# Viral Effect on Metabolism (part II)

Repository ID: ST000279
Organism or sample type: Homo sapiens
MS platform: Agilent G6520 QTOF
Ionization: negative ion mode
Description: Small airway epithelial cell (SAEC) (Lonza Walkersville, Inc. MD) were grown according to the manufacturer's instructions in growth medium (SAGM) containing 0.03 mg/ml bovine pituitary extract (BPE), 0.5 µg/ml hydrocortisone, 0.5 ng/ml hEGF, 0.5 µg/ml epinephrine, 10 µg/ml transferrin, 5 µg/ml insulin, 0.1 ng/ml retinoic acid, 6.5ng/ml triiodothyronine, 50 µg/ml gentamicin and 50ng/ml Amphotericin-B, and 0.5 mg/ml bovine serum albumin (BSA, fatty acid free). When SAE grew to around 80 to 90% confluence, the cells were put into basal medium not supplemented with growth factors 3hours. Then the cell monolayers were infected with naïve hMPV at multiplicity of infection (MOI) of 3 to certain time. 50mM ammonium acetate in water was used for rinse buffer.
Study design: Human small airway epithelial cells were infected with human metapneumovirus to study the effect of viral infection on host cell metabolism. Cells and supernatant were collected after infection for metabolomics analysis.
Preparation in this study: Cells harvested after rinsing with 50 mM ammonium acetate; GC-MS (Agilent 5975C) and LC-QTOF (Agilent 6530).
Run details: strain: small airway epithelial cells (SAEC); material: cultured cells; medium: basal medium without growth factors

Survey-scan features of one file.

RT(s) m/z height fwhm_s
779 154.012 9.1e3 8
779 169.986 4.2e3 9
780 132.030 2.9e4 11
782 289.966 3.3e3 18
783 301.065 5.3e3 8
785 184.001 2.8e4 14
785 223.993 6.2e3 15
786 315.080 5.5e4 9
786 168.028 5.2e4 14
786 331.054 3.1e4 10
786 353.036 1.9e4 10
786 369.009 6.5e3 9
786 359.044 6.1e3 11
787 146.046 5.2e5 11
787 128.035 5.4e4 11
787 337.062 1.5e4 9
787 375.017 9.9e3 10
787 102.056 6.1e3 12
787 390.992 5.7e3 11
787 208.020 4.9e3 15
789 831.135 8.7e3 9
789 847.109 5.5e3 9
790 869.090 3.4e3 9
790 853.117 3.1e3 9
791 540.052 5.3e4 11
791 662.100 3.7e4 12
793 562.033 8.6e3 12
793 578.008 7.4e3 12
793 684.081 3.6e3 12
796 160.062 3.8e3 8
802 233.046 4.3e3 90
805 188.939 3.4e3 62
807 122.969 5.4e3 73
808 982.994 5.3e4 4
808 966.998 2.6e4 4
808 1033.987 2.1e4 4
808 1040.038 1.3e4 4
808 955.972 1.1e4 4
808 1176.236 8.7e3 4
808 996.012 7.0e3 4
808 957.971 4.4e3 7
813 489.281 3.1e3 25
815 204.913 6.9e3 83
815 247.047 6.1e3 136
815 182.058 4.2e3 16
815 96.970 4.0e3 17
816 168.041 3.7e3 14
816 242.080 3.1e3 15
828 138.941 8.7e3 86
835 489.279 3.4e3 62
838 416.269 5.9e3 88
839 275.123 9.8e3 12
842 459.310 4.1e3 88
844 607.383 3.5e3 405
845 220.887 6.2e3 82
849 154.916 3.3e3 9
854 249.024 4.9e3 81
861 175.043 9.8e4 181
866 202.054 3.1e3 86
868 390.253 4.8e3 89
869 285.046 4.4e3 90
870 487.282 3.8e3 86
873 249.024 4.0e3 5
874 176.045 1.3e4 180
878 249.026 3.4e3 7
882 366.013 1.3e4 20
883 177.041 5.8e3 142
884 272.088 5.0e4 15
884 673.095 1.2e4 14
884 657.122 7.9e3 13
884 160.008 4.5e3 15
884 689.069 4.5e3 12
884 695.077 4.2e3 15
884 613.158 3.6e3 11
885 306.076 1.3e6 14
885 328.058 7.3e4 18
885 344.031 6.1e4 17
885 651.114 2.8e4 12
885 128.036 9.5e3 14
885 381.987 6.3e3 18
885 260.088 5.5e3 14
885 210.088 4.3e3 15
885 711.052 4.0e3 15
886 635.140 3.7e4 12
886 143.046 1.3e4 14
886 288.066 7.6e3 13
886 228.098 7.1e3 16
886 254.076 6.9e3 14
889 350.039 7.3e3 21
889 387.995 3.2e3 25
898 248.973 1.5e4 36
901 172.036 1.7e4 10
902 345.079 1.7e4 10
902 367.061 4.4e3 11
908 253.021 5.8e3 44
909 487.281 3.2e3 45
916 249.018 4.2e3 106
922 329.030 1.3e4 12
923 232.924 3.6e3 81
925 188.056 3.2e4 9
926 210.030 6.7e3 9
926 232.011 3.6e3 10
927 174.043 1.3e4 8
927 344.019 3.1e3 4
930 161.045 1.2e4 8
930 247.053 3.7e3 19
930 130.993 3.2e3 21
932 238.978 4.5e3 17
933 613.138 7.0e3 11
933 129.020 3.9e3 8
934 147.030 1.1e4 10
934 353.049 3.7e3 15
937 115.004 2.7e4 11
938 133.014 1.3e5 11
939 71.014 5.7e3 11
942 112.040 5.4e3 10
943 188.981 6.0e3 13
947 628.054 7.3e3 11
947 644.029 5.7e3 11
947 171.006 5.1e3 10
948 606.073 4.3e4 11
948 229.013 4.7e3 11
949 247.050 3.2e3 15
951 289.033 4.4e3 12
951 96.970 3.8e3 13
953 265.042 3.6e4 11
954 259.022 1.6e4 13
955 565.046 8.4e4 11
955 587.028 1.2e4 11
955 603.001 9.8e3 11
955 145.015 5.3e3 20
959 664.116 3.8e3 11
963 425.080 7.9e3 11
970 581.368 6.3e3 424
974 346.055 1.2e4 11
979 202.975 8.8e3 13
980 121.030 6.9e5 18
980 77.040 4.4e4 17
980 187.001 1.5e4 14
980 353.027 1.3e4 11
981 165.019 7.9e5 18
982 143.012 3.3e3 15
991 588.073 3.9e3 12
995 604.068 3.2e3 11
1010 305.068 3.9e3 13
1011 611.143 3.6e4 12
1012 633.125 7.7e3 11
1012 649.099 4.5e3 11
1036 247.055 4.6e3 61
1050 304.078 4.7e3 11
1056 434.296 5.9e3 323
1062 449.289 3.8e3 324
1065 275.017 3.7e3 10
1066 249.023 3.3e3 135
1068 422.086 3.5e3 11
1072 197.039 4.9e4 11
1072 191.019 2.4e4 12
1072 116.025 6.2e3 11
1079 402.993 4.0e3 11
1080 601.007 5.2e3 11
1080 285.098 3.6e3 138
1081 579.025 3.6e4 10
1082 616.982 3.4e3 11
1085 447.273 3.6e3 325
1090 184.986 3.4e3 12
1093 247.053 3.3e3 68
1102 402.010 3.8e3 11
1110 253.020 3.5e3 213
1113 476.335 3.4e3 322
1119 402.994 6.0e3 12
1120 435.286 3.4e3 272
1125 448.002 9.0e3 12
1126 426.021 7.7e4 11
1126 441.039 8.0e3 11
1126 463.976 5.6e3 11
1133 433.295 2.0e4 324
1138 407.279 1.5e4 323
1145 982.994 2.8e4 4
1145 1033.987 9.3e3 4
1145 1176.234 8.2e3 4
1145 1040.038 6.7e3 4
1145 955.972 6.0e3 4
1145 996.011 5.5e3 4
1145 284.268 4.0e3 6
1158 320.061 4.3e4 10
1158 302.051 2.5e4 10
1158 342.043 1.1e4 10
1158 240.051 5.5e3 10
1159 358.017 6.3e3 9
1164 338.988 2.8e4 11
1164 360.970 5.8e3 11
1173 442.016 9.0e3 12
1175 408.281 4.4e3 324
1175 247.053 3.4e3 44
1183 194.939 3.4e3 190
1189 136.937 7.3e3 144
1190 173.957 4.8e3 151
1191 285.046 3.4e3 168
1192 275.220 1.3e4 258
1192 174.956 3.8e3 170
1193 172.958 3.7e4 193
1193 481.975 1.3e4 10
1194 232.924 8.3e3 126
1196 258.921 4.1e3 124
1197 155.947 3.1e3 100
1199 336.897 3.7e3 73
1200 504.937 4.8e3 13
1201 482.960 1.8e4 12
1209 543.942 1.1e4 12
1210 587.973 4.0e3 12
1211 426.020 1.3e4 11
1211 263.475 3.5e3 11
1212 527.963 3.5e4 11
1212 506.989 1.7e4 11
1212 529.959 4.4e3 12
1212 565.926 4.4e3 13
1215 285.063 4.0e3 5
1216 275.188 1.3e4 5
1216 549.829 6.1e3 5
1216 581.241 4.8e3 4
1216 565.806 4.4e3 5
1216 194.928 3.2e3 5
1216 285.013 3.1e3 5
1217 433.217 1.6e4 5
1217 255.206 6.5e3 5
1217 174.950 4.1e3 5
1217 208.057 3.5e3 5
1217 336.847 3.4e3 5
1217 116.968 3.4e3 6
1218 172.952 3.9e4 5
1218 77.053 7.2e3 5
1218 258.894 4.5e3 5
1218 292.854 3.1e3 5
1219 122.039 8.1e3 6
1219 119.024 5.6e3 6
1221 996.011 7.0e3 4
1222 506.989 1.2e4 10
1223 121.030 9.2e4 223
1223 306.076 4.6e3 202
1230 77.040 7.0e3 167
1235 122.033 7.5e3 182
1259 138.940 3.5e3 388
1269 521.982 2.4e4 14
1269 442.015 3.2e3 14
1271 543.958 6.8e3 16
1339 264.952 4.2e3 11
1395 247.055 3.7e3 178
1423 338.896 3.5e3 253
1443 247.055 3.6e3 42
1449 474.841 4.4e3 223
1450 396.864 8.1e3 234
1462 336.898 1.7e4 280
1472 247.056 3.9e3 79
1480 210.919 4.1e3 396
1493 335.901 4.4e3 253
1497 234.923 3.7e3 261
1507 258.921 9.3e3 361
1508 116.962 4.9e3 406
1510 194.939 6.6e3 386
1531 208.935 3.9e3 277
1550 310.901 5.4e3 234
1561 210.922 3.5e3 10
1563 982.995 3.2e4 4
1563 1033.987 1.1e4 4
1563 1040.038 1.0e4 4
1563 1176.236 8.4e3 4
1563 955.971 7.5e3 4
1563 996.012 6.1e3 4
1563 968.001 4.2e3 4
1574 232.924 2.3e4 305
1574 247.054 3.9e3 55
1580 286.912 4.6e3 254
1589 292.891 1.1e4 248
1589 186.975 3.7e3 264
1596 172.958 9.4e4 340
1596 233.924 4.2e3 267
1597 173.958 1.1e4 321
1597 174.956 9.0e3 296
1598 156.947 5.5e3 271
1599 154.947 6.0e4 338
1599 155.947 7.4e3 261
1601 136.937 1.7e4 351
1607 450.313 3.6e3 45
1608 230.989 4.7e3 143
1609 433.296 3.9e4 47
1609 275.220 2.1e4 44
1609 315.253 4.6e3 12
1610 582.370 4.5e3 53
1610 318.262 4.1e3 36
1610 253.070 3.8e3 34
1611 407.280 2.4e4 47
1611 271.031 4.4e3 113
1612 280.983 8.1e3 20
1612 235.182 6.9e3 33
1612 416.269 6.3e3 87
1612 476.335 5.9e3 44
1612 447.274 5.7e3 63
1612 459.310 5.2e3 65
1612 461.294 4.7e3 47
1612 583.342 3.7e3 44
1613 581.368 1.2e4 57
1613 390.253 7.5e3 59
1613 449.290 6.0e3 52
1613 599.379 4.2e3 37
1614 434.297 1.1e4 44
1614 607.383 5.6e3 104
1614 609.351 4.4e3 56
1614 473.283 4.2e3 47
1614 365.230 3.3e3 55
1615 330.985 7.5e3 22
1615 394.975 5.0e3 12
1616 435.285 6.2e3 50
1616 380.976 5.0e3 10
1616 444.972 4.0e3 10
1619 591.335 4.1e3 55
1620 281.249 8.3e3 12
1620 594.963 3.3e3 10
1621 265.149 2.6e4 11
1622 174.060 3.9e3 167
1622 463.295 3.9e3 49
1622 196.995 3.1e3 102
1623 293.179 8.8e3 8
1625 248.973 7.5e4 28
1626 202.055 3.1e3 142
1628 253.021 9.3e3 195
1632 253.068 3.9e3 25
1731 249.026 5.9e3 56
1765 249.025 7.4e3 33
1782 230.990 3.9e3 50
1784 249.027 7.0e3 49
1789 982.992 7.4e4 4
1789 1040.039 2.3e4 4
1789 1176.234 1.8e4 4
1789 996.012 1.5e4 4
1789 955.971 1.3e4 4
1789 940.000 5.9e3 4
1789 253.217 5.7e3 4
1789 1034.989 4.5e3 4
1789 241.217 4.1e3 32
1801 230.989 3.4e3 28
1855 249.026 6.9e3 42
1956 230.991 3.2e3 39
1979 249.027 6.8e3 56
2002 249.025 6.9e3 15
2013 230.990 3.3e3 74
2023 249.028 6.7e3 20
2048 982.992 1.3e5 4
2048 966.997 1.1e5 4
2048 805.985 5.7e4 4
2048 966.000 4.4e4 4
2048 1033.987 3.8e4 4
2048 955.972 2.4e4 4
2048 996.011 2.4e4 4
2048 1040.040 2.2e4 4
2048 1176.235 2.1e4 4
2048 940.001 1.2e4 4
2048 325.182 3.5e3 5
2048 311.169 3.3e3 4
2077 230.990 3.2e3 48
